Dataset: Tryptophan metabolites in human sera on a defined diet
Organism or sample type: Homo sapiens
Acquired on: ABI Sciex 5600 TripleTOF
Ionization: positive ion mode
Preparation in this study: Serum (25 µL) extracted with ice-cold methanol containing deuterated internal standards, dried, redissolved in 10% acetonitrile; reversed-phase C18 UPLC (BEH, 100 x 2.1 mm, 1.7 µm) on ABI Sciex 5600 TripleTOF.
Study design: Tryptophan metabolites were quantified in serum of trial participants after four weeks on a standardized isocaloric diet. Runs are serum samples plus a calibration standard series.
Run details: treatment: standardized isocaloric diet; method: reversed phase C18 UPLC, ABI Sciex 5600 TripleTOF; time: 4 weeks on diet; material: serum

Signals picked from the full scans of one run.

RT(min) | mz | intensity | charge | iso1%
13.95 | 356.338 | 6.5e2 | - | -
13.95 | 104.116 | 5.7e2 | - | -
13.95 | 350.337 | 5.3e2 | - | -
13.95 | 322.310 | 4.5e2 | - | -
13.95 | 357.344 | 4.3e2 | 2 | 26
13.95 | 255.226 | 3.0e2 | - | -
13.95 | 69.999 | 2.5e2 | - | -
13.99 | 479.884 | 8.5e2 | - | -
13.99 | 425.340 | 8.0e2 | - | -
13.99 | 278.280 | 6.1e2 | - | -
13.99 | 456.673 | 3.7e2 | 3 | 74
13.99 | 313.277 | 3.3e2 | - | -
13.99 | 371.361 | 2.7e2 | - | -
13.99 | 239.117 | 1.3e2 | - | -
14.03 | 171.119 | 7.5e2 | - | -
14.03 | 476.903 | 4.9e2 | - | -
14.03 | 454.887 | 4.3e2 | - | -
14.03 | 251.229 | 3.9e2 | - | -
14.03 | 371.209 | 3.8e2 | - | -
14.03 | 339.258 | 3.5e2 | - | -
14.03 | 442.329 | 3.4e2 | - | -
14.03 | 433.421 | 3.1e2 | - | -
14.03 | 313.182 | 3.0e2 | - | -
14.03 | 427.652 | 2.8e2 | - | -
14.03 | 398.812 | 2.3e2 | - | -
14.03 | 299.256 | 2.0e2 | - | -
14.03 | 97.109 | 1.8e2 | - | -
14.03 | 229.170 | 1.7e2 | - | -
14.07 | 293.244 | 8.0e2 | - | -
14.07 | 249.213 | 6.0e2 | - | -
14.07 | 389.316 | 4.9e2 | - | -
14.07 | 253.246 | 4.6e2 | - | -
14.07 | 489.414 | 4.4e2 | - | -
14.07 | 329.310 | 3.9e2 | 2 | 41
14.07 | 467.420 | 3.7e2 | - | -
14.07 | 411.387 | 3.2e2 | - | -
14.07 | 236.194 | 3.1e2 | - | -
14.07 | 405.385 | 3.1e2 | - | -
14.07 | 420.371 | 3.1e2 | - | -
14.07 | 356.840 | 3.0e2 | 1 | 37
14.07 | 341.346 | 2.6e2 | - | -
14.07 | 353.341 | 2.5e2 | - | -
14.07 | 247.219 | 2.2e2 | - | -
14.07 | 337.271 | 2.2e2 | - | -
14.07 | 343.174 | 2.2e2 | - | -
14.07 | 403.370 | 2.1e2 | - | -
14.07 | 467.382 | 1.7e2 | - | -
14.07 | 221.178 | 1.5e2 | - | -
14.07 | 270.310 | 1.2e2 | - | -
14.11 | 485.375 | 6.2e2 | - | -
14.11 | 465.342 | 4.0e2 | - | -
14.11 | 283.209 | 1.3e2 | - | -
14.15 | 276.667 | 9.7e2 | - | -
14.15 | 456.357 | 6.1e2 | - | -
14.15 | 459.307 | 4.3e2 | - | -
14.18 | 277.213 | 6.1e2 | - | -
14.18 | 277.665 | 4.8e2 | - | -
14.22 | 163.092 | 4.0e2 | - | -
14.22 | 270.239 | 3.7e2 | - | -
14.22 | 254.244 | 3.4e2 | - | -
14.22 | 240.127 | 3.2e2 | - | -
14.22 | 242.239 | 2.9e2 | - | -
14.22 | 407.437 | 1.6e2 | - | -
14.26 | 269.240 | 7.2e2 | - | -
14.26 | 421.847 | 6.2e2 | 2 | 54
14.26 | 312.291 | 5.9e2 | - | -
14.26 | 399.830 | 4.5e2 | - | -
14.26 | 429.389 | 4.3e2 | - | -
14.26 | 467.427 | 3.5e2 | - | -
14.26 | 396.378 | 3.5e2 | - | -
14.26 | 476.021 | 3.3e2 | - | -
14.26 | 253.245 | 3.1e2 | - | -
14.26 | 461.679 | 2.6e2 | - | -
14.26 | 413.836 | 2.5e2 | - | -
14.26 | 351.336 | 2.2e2 | - | -
14.26 | 427.363 | 2.1e2 | - | -
14.26 | 339.387 | 1.4e2 | - | -
14.26 | 217.203 | 1.1e2 | - | -
14.30 | 214.204 | 8.9e2 | - | -
14.30 | 449.417 | 7.9e2 | 1 | 35
14.30 | 461.346 | 6.3e2 | - | -
14.30 | 334.290 | 5.3e2 | - | -
14.30 | 451.438 | 5.1e2 | - | -
14.30 | 440.415 | 4.4e2 | - | -
14.30 | 446.667 | 3.3e2 | - | -
14.30 | 293.240 | 3.0e2 | - | -
14.30 | 331.304 | 2.9e2 | - | -
14.30 | 205.167 | 2.7e2 | - | -
14.30 | 435.400 | 2.7e2 | - | -
14.30 | 208.154 | 2.4e2 | - | -
14.30 | 283.294 | 2.1e2 | - | -
14.30 | 373.353 | 2.0e2 | - | -
14.30 | 341.136 | 1.9e2 | - | -
14.30 | 179.162 | 1.7e2 | - | -
14.30 | 193.143 | 1.4e2 | - | -
14.30 | 265.282 | 1.3e2 | - | -
14.30 | 349.280 | 1.2e2 | - | -
14.30 | 337.350 | 1.2e2 | - | -
14.34 | 455.395 | 7.2e2 | - | -
14.34 | 250.170 | 7.1e2 | - | -
